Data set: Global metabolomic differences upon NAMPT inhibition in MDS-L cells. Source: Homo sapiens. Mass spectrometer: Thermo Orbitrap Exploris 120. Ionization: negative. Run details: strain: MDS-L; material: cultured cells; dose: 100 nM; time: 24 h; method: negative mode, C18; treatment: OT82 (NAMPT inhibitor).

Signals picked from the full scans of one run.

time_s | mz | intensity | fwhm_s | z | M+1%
17 | 234.976 | 5.3e5 | 6 | - | -
29 | 234.976 | 5.8e5 | 11 | - | -
32 | 234.976 | 5.9e5 | 4 | - | -
33 | 273.966 | 4.8e5 | 1 | - | -
33 | 96.960 | 1.2e6 | 2 | - | -
33 | 305.069 | 1.8e6 | 5 | 2 | 25
33 | 168.991 | 7.6e5 | 1 | - | -
34 | 196.895 | 5.5e6 | 3 | - | -
34 | 197.895 | 5.7e5 | 3 | - | -
34 | 174.947 | 5.4e5 | 3 | - | -
34 | 98.974 | 4.4e5 | 1 | - | -
34 | 146.046 | 1.0e6 | 1 | - | -
34 | 134.895 | 3.2e6 | 1 | - | -
34 | 136.892 | 1.1e6 | 3 | - | -
35 | 338.989 | 8.1e6 | 4 | 1 | 8
35 | 302.052 | 8.3e5 | 3 | 1 | 15
35 | 401.060 | 5.6e5 | 4 | 1 | 13
35 | 303.083 | 2.7e6 | 3 | - | -
35 | 320.062 | 1.7e6 | 4 | 1 | 16
35 | 611.145 | 1.1e6 | 5 | - | -
35 | 285.073 | 1.0e6 | 2 | 1 | 12
35 | 368.999 | 8.0e5 | 4 | - | -
35 | 606.075 | 6.8e5 | 6 | - | -
35 | 80.917 | 6.7e5 | 76 | - | -
35 | 565.048 | 4.7e5 | 6 | 1 | 21
35 | 115.004 | 9.4e5 | 2 | - | -
35 | 402.995 | 8.5e5 | 4 | 1 | 14
35 | 319.044 | 5.5e5 | 5 | - | -
36 | 306.077 | 5.9e5 | 2 | - | -
36 | 482.961 | 1.1e6 | 2 | - | -
36 | 387.010 | 6.4e5 | 5 | - | -
36 | 133.014 | 1.5e7 | 4 | - | -
36 | 259.022 | 4.4e6 | 5 | - | -
36 | 289.033 | 2.4e6 | 5 | - | -
36 | 268.983 | 2.1e6 | 4 | - | -
36 | 488.877 | 1.5e6 | 4 | - | -
36 | 175.044 | 1.4e6 | 3 | 1 | 17
36 | 147.030 | 1.1e6 | 4 | - | -
36 | 184.986 | 1.0e6 | 4 | - | -
36 | 586.854 | 9.8e5 | 3 | - | -
36 | 684.831 | 5.2e5 | 3 | - | -
36 | 304.087 | 4.0e5 | 3 | - | -
36 | 454.976 | 4.0e5 | 4 | - | -
36 | 292.923 | 3.0e7 | 4 | - | -
36 | 390.900 | 4.9e6 | 3 | - | -
36 | 266.968 | 1.4e6 | 4 | - | -
36 | 132.030 | 5.8e5 | 3 | - | -
36 | 366.960 | 4.3e5 | 4 | - | -
36 | 333.059 | 4.2e5 | 4 | - | -
36 | 302.534 | 4.2e5 | 5 | - | -
37 | 196.951 | 2.1e6 | 4 | - | -
37 | 356.999 | 2.1e6 | 5 | - | -
37 | 294.928 | 7.7e5 | 4 | - | -
37 | 237.989 | 6.8e5 | 2 | - | -
37 | 140.012 | 6.0e5 | 4 | - | -
38 | 96.970 | 2.4e8 | 4 | 1 | 0
38 | 194.946 | 1.3e8 | 4 | - | -
38 | 176.936 | 9.8e7 | 4 | - | -
38 | 78.959 | 2.9e7 | 4 | - | -
38 | 171.006 | 7.0e6 | 4 | - | -
38 | 146.046 | 4.9e6 | 4 | 1 | 6
38 | 158.925 | 4.4e6 | 4 | - | -
38 | 168.991 | 1.9e6 | 4 | - | -
38 | 505.989 | 1.6e6 | 2 | - | -
38 | 280.036 | 1.5e6 | 2 | - | -
38 | 178.940 | 1.4e6 | 4 | - | -
38 | 378.013 | 9.8e5 | 1 | - | -
38 | 447.818 | 9.8e5 | 3 | - | -
38 | 287.841 | 6.6e5 | 1 | - | -
38 | 244.023 | 6.0e5 | 3 | - | -
38 | 114.020 | 4.6e5 | 4 | - | -
38 | 671.943 | 4.5e5 | 3 | - | -
38 | 132.946 | 5.2e7 | 3 | - | -
38 | 174.041 | 2.0e7 | 4 | 1 | 6
38 | 134.943 | 1.9e7 | 3 | - | -
38 | 314.905 | 5.4e6 | 1 | - | -
38 | 412.882 | 4.5e6 | 4 | - | -
38 | 191.020 | 3.5e6 | 2 | 1 | 8
38 | 188.056 | 2.1e6 | 4 | - | -
38 | 330.870 | 1.2e6 | 1 | - | -
38 | 168.043 | 8.9e5 | 3 | - | -
38 | 206.870 | 8.1e5 | 1 | - | -
38 | 218.035 | 6.2e5 | 2 | - | -
38 | 225.841 | 6.0e5 | 1 | - | -
38 | 164.839 | 4.0e5 | 1 | - | -
38 | 216.928 | 1.1e7 | 1 | - | -
38 | 198.918 | 4.2e6 | 1 | - | -
38 | 163.840 | 1.3e6 | 2 | - | -
38 | 117.019 | 8.8e5 | 2 | - | -
38 | 250.860 | 6.6e5 | 1 | - | -
38 | 154.928 | 1.9e7 | 1 | - | -
38 | 212.887 | 1.0e7 | 1 | - | -
38 | 214.884 | 6.4e6 | 1 | - | -
38 | 156.925 | 6.2e6 | 1 | - | -
38 | 270.845 | 4.9e6 | 1 | - | -
38 | 272.843 | 4.8e6 | 1 | - | -
38 | 165.837 | 1.7e6 | 2 | - | -
38 | 472.742 | 1.1e6 | 1 | - | -
38 | 162.843 | 8.5e5 | 1 | - | -
38 | 532.698 | 7.4e5 | 1 | - | -
38 | 164.840 | 7.3e5 | 1 | - | -
38 | 414.783 | 5.8e5 | 1 | - | -
38 | 167.835 | 5.0e5 | 1 | - | -
39 | 330.801 | 3.8e6 | 1 | - | -
39 | 328.804 | 3.4e6 | 1 | - | -
39 | 388.760 | 2.7e6 | 1 | - | -
39 | 386.763 | 1.8e6 | 1 | - | -
39 | 332.798 | 1.8e6 | 1 | - | -
39 | 528.656 | 1.8e6 | 1 | - | -
39 | 644.573 | 1.8e6 | 1 | - | -
39 | 274.840 | 1.8e6 | 1 | - | -
39 | 584.618 | 1.6e6 | 1 | 1 | 23
39 | 390.757 | 1.6e6 | 1 | - | -
39 | 588.612 | 1.1e6 | 1 | - | -
39 | 646.570 | 1.1e6 | 1 | - | -
39 | 574.601 | 1.1e6 | 1 | - | -
39 | 572.604 | 1.1e6 | 1 | - | -
39 | 602.582 | 1.0e6 | 1 | - | -
39 | 760.491 | 9.7e5 | 1 | - | -
39 | 440.720 | 9.4e5 | 1 | - | -
39 | 588.660 | 8.5e5 | 1 | - | -
39 | 485.666 | 8.0e5 | 1 | - | -
39 | 575.600 | 7.0e5 | 1 | - | -
39 | 392.753 | 6.1e5 | 1 | - | -
39 | 557.635 | 5.7e5 | 1 | - | -
39 | 446.718 | 5.6e5 | 1 | - | -
39 | 379.742 | 5.2e5 | 1 | - | -
39 | 747.479 | 4.5e5 | 1 | - | -
39 | 576.599 | 4.5e5 | 1 | - | -
39 | 446.671 | 2.3e6 | 1 | - | -
39 | 468.700 | 2.1e6 | 2 | 1 | 29
39 | 410.742 | 2.1e6 | 1 | - | -
39 | 526.659 | 1.8e6 | 1 | - | -
39 | 440.680 | 1.5e6 | 1 | - | -
39 | 498.638 | 1.2e6 | 1 | - | -
39 | 676.508 | 1.2e6 | 1 | 1 | 65
39 | 412.739 | 1.1e6 | 1 | - | -
39 | 702.532 | 1.1e6 | 1 | - | -
39 | 544.623 | 1.0e6 | 1 | - | -
39 | 704.529 | 9.4e5 | 1 | - | -
39 | 514.646 | 9.2e5 | 1 | - | -
39 | 515.644 | 9.1e5 | 1 | - | -
39 | 466.703 | 9.1e5 | 1 | - | -
39 | 530.653 | 8.9e5 | 1 | - | -
39 | 543.625 | 8.9e5 | 1 | - | -
39 | 632.560 | 8.9e5 | 1 | - | -
39 | 603.581 | 8.6e5 | 1 | - | -
39 | 590.569 | 7.8e5 | 1 | - | -
39 | 700.535 | 7.8e5 | 1 | - | -
39 | 589.570 | 7.8e5 | 1 | - | -
39 | 736.464 | 7.6e5 | 1 | - | -
39 | 762.487 | 7.6e5 | 1 | - | -
39 | 516.643 | 7.3e5 | 1 | - | -
39 | 661.539 | 7.2e5 | 1 | - | -
39 | 820.446 | 6.9e5 | 1 | - | -
39 | 601.583 | 6.8e5 | 1 | - | -
39 | 604.579 | 6.7e5 | 1 | - | -
39 | 545.622 | 6.7e5 | 1 | 1 | 52
39 | 778.457 | 6.5e5 | 1 | - | -
39 | 513.647 | 6.3e5 | 1 | - | -
39 | 631.561 | 6.3e5 | 1 | - | -
39 | 633.559 | 6.2e5 | 1 | - | -
39 | 508.671 | 6.1e5 | 1 | - | -
39 | 487.663 | 6.0e5 | 1 | - | -
39 | 706.526 | 5.8e5 | 1 | - | -
39 | 472.694 | 5.7e5 | 1 | - | -
39 | 691.518 | 5.7e5 | 1 | - | -
39 | 524.662 | 5.6e5 | 1 | - | -
39 | 673.552 | 5.4e5 | 1 | - | -
39 | 582.621 | 5.3e5 | 1 | - | -
39 | 508.624 | 5.1e5 | 1 | - | -
39 | 764.485 | 4.8e5 | 1 | - | -
39 | 648.567 | 4.4e5 | 1 | - | -
39 | 659.542 | 4.4e5 | 1 | - | -
39 | 758.493 | 4.2e5 | 1 | - | -
39 | 92.928 | 1.2e8 | 2 | - | -
39 | 268.801 | 3.4e7 | 1 | - | -
39 | 270.798 | 2.3e7 | 1 | - | -
39 | 266.804 | 2.1e7 | 1 | - | -
39 | 96.922 | 1.3e7 | 2 | - | -
39 | 150.887 | 1.1e7 | 1 | - | -
39 | 152.884 | 1.0e7 | 2 | - | -
39 | 210.842 | 9.3e6 | 2 | - | -
39 | 272.795 | 7.9e6 | 1 | - | -
39 | 208.845 | 7.6e6 | 2 | - | -
39 | 326.760 | 7.6e6 | 1 | - | -
39 | 328.757 | 6.9e6 | 1 | - | -
39 | 212.839 | 5.4e6 | 1 | - | -
39 | 502.633 | 4.5e6 | 1 | 1 | 10
39 | 324.763 | 4.3e6 | 1 | - | -
39 | 560.591 | 4.3e6 | 1 | - | -
39 | 562.588 | 3.9e6 | 1 | - | -
39 | 444.674 | 3.8e6 | 2 | - | -
39 | 384.718 | 3.6e6 | 2 | - | -
39 | 500.635 | 3.5e6 | 1 | 1 | 13
39 | 154.881 | 3.5e6 | 2 | - | -
39 | 558.594 | 3.4e6 | 1 | - | -
39 | 442.677 | 3.4e6 | 1 | - | -
39 | 386.715 | 3.4e6 | 2 | - | -
39 | 330.754 | 2.9e6 | 1 | - | -
39 | 284.775 | 2.9e6 | 1 | - | -
39 | 796.420 | 2.5e6 | 1 | - | -
39 | 794.423 | 2.4e6 | 1 | - | -
39 | 620.547 | 2.4e6 | 1 | 1 | 34
39 | 618.550 | 2.3e6 | 1 | - | -
39 | 352.783 | 2.2e6 | 2 | - | -
39 | 564.585 | 2.2e6 | 1 | - | -
39 | 292.828 | 2.0e6 | 2 | - | -
39 | 792.426 | 2.0e6 | 1 | - | -
39 | 282.778 | 1.9e6 | 1 | - | -
39 | 506.627 | 1.7e6 | 1 | - | -
39 | 350.786 | 1.7e6 | 2 | - | -
39 | 388.712 | 1.6e6 | 1 | - | -
39 | 286.772 | 1.6e6 | 1 | - | -
39 | 274.792 | 1.3e6 | 1 | - | -
39 | 382.721 | 1.3e6 | 1 | - | -
39 | 576.565 | 1.3e6 | 1 | - | -
39 | 408.745 | 1.1e6 | 1 | - | -
39 | 648.528 | 1.1e6 | 1 | - | -
39 | 108.902 | 1.1e6 | 1 | - | -
39 | 556.597 | 1.1e6 | 1 | - | -
39 | 448.668 | 1.0e6 | 1 | - | -
39 | 642.576 | 1.0e6 | 1 | - | -
39 | 566.582 | 1.0e6 | 1 | - | -
39 | 573.603 | 1.0e6 | 1 | - | -
39 | 616.552 | 9.8e5 | 1 | - | -
39 | 578.562 | 9.7e5 | 1 | - | -
39 | 332.751 | 9.3e5 | 1 | - | -
39 | 649.526 | 9.2e5 | 1 | - | -
39 | 354.780 | 9.2e5 | 2 | - | -
39 | 486.664 | 9.1e5 | 1 | - | -
39 | 460.648 | 8.1e5 | 1 | - | -
39 | 800.414 | 7.8e5 | 1 | - | -
39 | 680.502 | 7.8e5 | 1 | - | -
39 | 458.651 | 7.5e5 | 1 | - | -
39 | 516.610 | 7.4e5 | 1 | - | -
39 | 720.498 | 7.2e5 | 1 | - | -
39 | 288.769 | 7.1e5 | 1 | - | -
39 | 591.568 | 7.1e5 | 1 | - | -
39 | 110.899 | 6.7e5 | 1 | - | -
39 | 822.443 | 5.4e5 | 1 | - | -
39 | 296.822 | 5.3e5 | 2 | - | -
39 | 581.590 | 5.0e5 | 1 | - | -
39 | 718.502 | 4.9e5 | 1 | - | -
39 | 462.645 | 4.6e5 | 1 | - | -
39 | 692.516 | 4.3e5 | 1 | - | -
39 | 517.641 | 4.2e5 | 1 | - | -
40 | 94.925 | 8.0e7 | 2 | - | -
40 | 234.869 | 3.0e6 | 2 | - | -
40 | 350.804 | 2.8e6 | 1 | - | -
40 | 348.807 | 2.2e6 | 1 | - | -
40 | 294.825 | 2.0e6 | 2 | - | -
40 | 236.866 | 1.9e6 | 2 | - | -
40 | 452.706 | 6.8e5 | 1 | - | -
40 | 510.666 | 5.6e5 | 1 | - | -
40 | 568.625 | 5.5e5 | 1 | - | -
40 | 226.816 | 5.0e5 | 1 | - | -
40 | 292.845 | 1.2e7 | 1 | - | -
40 | 215.033 | 1.1e7 | 2 | 1 | 9
40 | 290.848 | 8.6e6 | 1 | - | -
40 | 314.893 | 8.3e6 | 1 | - | -
40 | 316.890 | 8.1e6 | 1 | - | -
40 | 294.842 | 4.9e6 | 1 | - | -
40 | 374.848 | 4.6e6 | 1 | - | -
40 | 234.887 | 4.3e6 | 1 | - | -
40 | 232.890 | 4.1e6 | 1 | - | -
40 | 89.024 | 4.0e6 | 2 | - | -
40 | 278.830 | 3.7e6 | 1 | - | -
40 | 372.851 | 3.4e6 | 1 | - | -
40 | 302.874 | 3.3e6 | 1 | - | -
40 | 300.877 | 3.0e6 | 1 | - | -
40 | 276.833 | 2.8e6 | 1 | - | -
40 | 376.845 | 2.0e6 | 1 | - | -
40 | 280.827 | 1.6e6 | 1 | - | -
40 | 217.048 | 1.5e6 | 2 | - | -
40 | 316.872 | 1.5e6 | 1 | - | -
40 | 220.871 | 1.5e6 | 1 | - | -
40 | 360.833 | 1.4e6 | 1 | - | -
40 | 218.874 | 1.4e6 | 1 | - | -
40 | 296.840 | 1.3e6 | 1 | - | -
40 | 174.931 | 1.2e6 | 1 | - | -
40 | 146.983 | 1.1e6 | 1 | - | -
40 | 358.836 | 1.1e6 | 1 | - | -
40 | 236.884 | 9.9e5 | 1 | - | -
40 | 304.871 | 9.4e5 | 1 | - | -
40 | 176.928 | 8.4e5 | 1 | - | -
40 | 374.831 | 7.2e5 | 1 | - | -
40 | 376.828 | 7.0e5 | 1 | - | -
40 | 302.856 | 6.0e5 | 1 | - | -
40 | 328.059 | 5.6e5 | 1 | - | -
40 | 185.994 | 4.5e5 | 1 | - | -
40 | 116.973 | 3.8e7 | 6 | 1 | 2
40 | 102.957 | 8.6e6 | 3 | - | -
40 | 338.937 | 8.5e6 | 2 | - | -
40 | 340.934 | 5.6e6 | 2 | 1 | 8
40 | 256.934 | 5.1e6 | 2 | - | -
40 | 324.922 | 3.0e6 | 2 | - | -
40 | 258.931 | 2.8e6 | 2 | - | -
40 | 478.899 | 1.7e6 | 2 | - | -
40 | 242.918 | 1.7e6 | 2 | - | -
40 | 480.896 | 1.5e6 | 2 | - | -
40 | 538.855 | 1.1e6 | 1 | - | -
40 | 620.858 | 9.9e5 | 1 | - | -
40 | 200.973 | 9.9e5 | 4 | - | -
40 | 536.858 | 9.7e5 | 1 | - | -
40 | 678.816 | 9.7e5 | 1 | - | -
40 | 618.861 | 8.9e5 | 1 | - | -
40 | 318.869 | 7.7e5 | 2 | - | -
40 | 464.883 | 7.5e5 | 2 | - | -
40 | 306.077 | 7.2e5 | 1 | - | -
40 | 354.911 | 6.7e5 | 2 | - | -
40 | 184.960 | 6.4e5 | 4 | - | -
40 | 466.880 | 5.9e5 | 2 | - | -
40 | 680.813 | 5.8e5 | 1 | - | -
40 | 676.819 | 5.2e5 | 1 | - | -
40 | 414.867 | 4.2e5 | 1 | - | -
40 | 420.940 | 4.9e6 | 3 | 1 | 11
40 | 266.963 | 3.2e6 | 4 | 1 | 7
40 | 406.925 | 2.0e6 | 2 | - | -
40 | 326.919 | 1.7e6 | 2 | - | -
40 | 408.922 | 1.5e6 | 2 | - | -
40 | 560.902 | 1.1e6 | 2 | - | -
40 | 244.898 | 7.7e5 | 3 | - | -
40 | 260.910 | 7.7e5 | 4 | - | -
40 | 480.878 | 7.2e5 | 2 | - | -
40 | 400.872 | 6.9e5 | 2 | - | -
40 | 548.883 | 4.4e5 | 2 | - | -
40 | 482.893 | 4.2e5 | 2 | - | -
41 | 562.899 | 1.3e6 | 2 | - | -
41 | 276.992 | 9.5e5 | 4 | - | -
41 | 398.875 | 8.8e5 | 2 | - | -
41 | 334.950 | 8.2e5 | 3 | - | -
41 | 416.953 | 5.7e5 | 3 | - | -
41 | 424.934 | 5.6e5 | 3 | - | -
41 | 726.905 | 5.5e5 | 2 | - | -
41 | 161.046 | 4.0e5 | 3 | - | -
41 | 348.966 | 4.1e6 | 4 | 1 | 7
41 | 502.943 | 2.8e6 | 4 | 1 | 11
41 | 198.976 | 2.7e6 | 2 | - | -
41 | 584.947 | 2.0e6 | 3 | 1 | 12
41 | 258.913 | 1.9e6 | 5 | - | -
41 | 112.986 | 1.8e6 | 3 | - | -
41 | 422.920 | 1.7e6 | 4 | - | -
41 | 129.056 | 1.1e6 | 1 | - | -
41 | 488.928 | 9.9e5 | 2 | - | -
41 | 666.950 | 9.7e5 | 3 | - | -
41 | 116.072 | 7.3e5 | 1 | - | -
41 | 408.904 | 5.9e5 | 3 | - | -
41 | 572.928 | 5.9e5 | 2 | - | -
41 | 724.908 | 5.0e5 | 3 | - | -
41 | 652.934 | 4.5e5 | 3 | - | -
41 | 194.989 | 4.0e5 | 2 | - | -
41 | 127.001 | 1.6e7 | 12 | - | -
41 | 362.982 | 1.3e7 | 6 | 1 | 9
41 | 280.979 | 1.0e7 | 6 | 1 | 6
41 | 444.985 | 9.0e6 | 6 | - | -
41 | 373.010 | 8.7e6 | 11 | - | -
41 | 291.007 | 7.7e6 | 11 | - | -
41 | 212.090 | 6.4e6 | 1 | - | -
41 | 130.087 | 3.9e6 | 1 | - | -
41 | 430.969 | 3.0e6 | 4 | 1 | 12
41 | 188.046 | 2.8e6 | 1 | - | -
41 | 209.004 | 2.4e6 | 12 | 1 | 8
41 | 512.972 | 1.9e6 | 5 | 1 | 16
41 | 239.077 | 1.9e6 | 3 | - | -
41 | 340.916 | 1.8e6 | 4 | - | -
41 | 376.096 | 1.8e6 | 1 | - | -
41 | 268.942 | 1.7e6 | 5 | - | -
41 | 350.945 | 1.6e6 | 4 | - | -
41 | 294.094 | 1.6e6 | 1 | - | -
41 | 594.975 | 1.4e6 | 4 | - | -
41 | 358.995 | 1.4e6 | 4 | - | -
41 | 458.100 | 1.4e6 | 1 | - | -
41 | 440.998 | 1.1e6 | 3 | - | -
41 | 230.047 | 8.7e5 | 1 | - | -
41 | 246.960 | 8.1e5 | 4 | - | -
41 | 456.017 | 7.1e5 | 11 | - | -
41 | 540.103 | 7.1e5 | 1 | - | -
41 | 342.913 | 7.0e5 | 3 | - | -
41 | 164.072 | 6.1e5 | 1 | - | -
41 | 424.916 | 5.9e5 | 3 | - | -
41 | 523.001 | 5.8e5 | 6 | - | -
41 | 666.866 | 5.5e5 | 5 | - | -
41 | 298.932 | 5.4e5 | 5 | - | -
41 | 514.951 | 5.4e5 | 5 | - | -
41 | 562.882 | 4.9e5 | 2 | - | -
41 | 518.917 | 4.8e5 | 4 | - | -
41 | 490.907 | 4.7e5 | 3 | - | -
41 | 434.055 | 4.4e5 | 1 | - | -
41 | 596.972 | 4.3e5 | 4 | - | -
41 | 424.898 | 4.3e5 | 5 | - | -
41 | 246.075 | 4.2e5 | 1 | - | -
41 | 605.004 | 4.2e5 | 4 | - | -
41 | 282.958 | 5.8e6 | 6 | - | -
41 | 178.973 | 5.2e6 | 6 | 1 | 3
41 | 526.988 | 4.9e6 | 6 | 1 | 12
41 | 260.976 | 3.0e6 | 6 | - | -
41 | 608.991 | 2.8e6 | 6 | 1 | 14
41 | 446.982 | 2.7e6 | 6 | 1 | 12
41 | 690.994 | 1.6e6 | 6 | - | -
